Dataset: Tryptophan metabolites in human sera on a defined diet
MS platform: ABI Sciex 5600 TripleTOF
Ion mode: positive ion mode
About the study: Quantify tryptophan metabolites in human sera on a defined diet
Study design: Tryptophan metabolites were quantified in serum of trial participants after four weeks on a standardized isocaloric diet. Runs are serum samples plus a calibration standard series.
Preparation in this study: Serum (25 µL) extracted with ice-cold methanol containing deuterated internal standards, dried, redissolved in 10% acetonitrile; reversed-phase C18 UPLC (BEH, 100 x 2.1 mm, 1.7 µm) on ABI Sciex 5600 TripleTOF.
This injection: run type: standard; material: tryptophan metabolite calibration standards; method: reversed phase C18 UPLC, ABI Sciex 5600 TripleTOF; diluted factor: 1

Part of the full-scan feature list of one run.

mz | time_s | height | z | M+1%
373.319 | 1005 | 1.3e2 | - | -
213.171 | 1005 | 1.3e2 | - | -
195.144 | 1005 | 1.2e2 | - | -
249.140 | 1005 | 1.0e2 | - | -
170.115 | 1005 | 9.5e1 | - | -
178.140 | 1005 | 8.0e1 | - | -
263.160 | 1005 | 7.4e1 | - | -
183.124 | 1014 | 2.0e2 | - | -
213.136 | 1014 | 2.0e2 | - | -
221.146 | 1014 | 1.9e2 | - | -
117.970 | 1014 | 1.8e2 | - | -
351.226 | 1014 | 1.6e2 | - | -
271.296 | 1014 | 1.6e2 | - | -
129.066 | 1014 | 1.4e2 | - | -
207.160 | 1014 | 1.3e2 | - | -
134.084 | 1014 | 9.4e1 | - | -
281.172 | 1014 | 8.3e1 | - | -
239.264 | 1017 | 1.5e2 | - | -
227.229 | 1017 | 1.2e2 | - | -
193.106 | 1017 | 1.1e2 | - | -
395.220 | 1017 | 1.1e2 | - | -
309.169 | 1017 | 1.0e2 | - | -
339.260 | 1017 | 9.1e1 | - | -
59.052 | 1017 | 5.6e1 | - | -
255.262 | 1019 | 1.9e2 | - | -
323.187 | 1019 | 1.8e2 | - | -
259.222 | 1019 | 1.6e2 | - | -
307.188 | 1019 | 1.2e2 | - | -
241.208 | 1019 | 1.2e2 | - | -
242.150 | 1019 | 9.2e1 | - | -
111.090 | 1019 | 8.9e1 | - | -
365.332 | 1019 | 8.7e1 | - | -
151.128 | 1019 | 7.8e1 | - | -
135.131 | 1019 | 6.7e1 | - | -
165.108 | 1019 | 6.1e1 | - | -
116.154 | 1019 | 5.8e1 | - | -
220.138 | 1021 | 1.5e2 | - | -
211.135 | 1021 | 1.4e2 | - | -
327.242 | 1021 | 1.1e2 | - | -
209.140 | 1021 | 8.9e1 | - | -
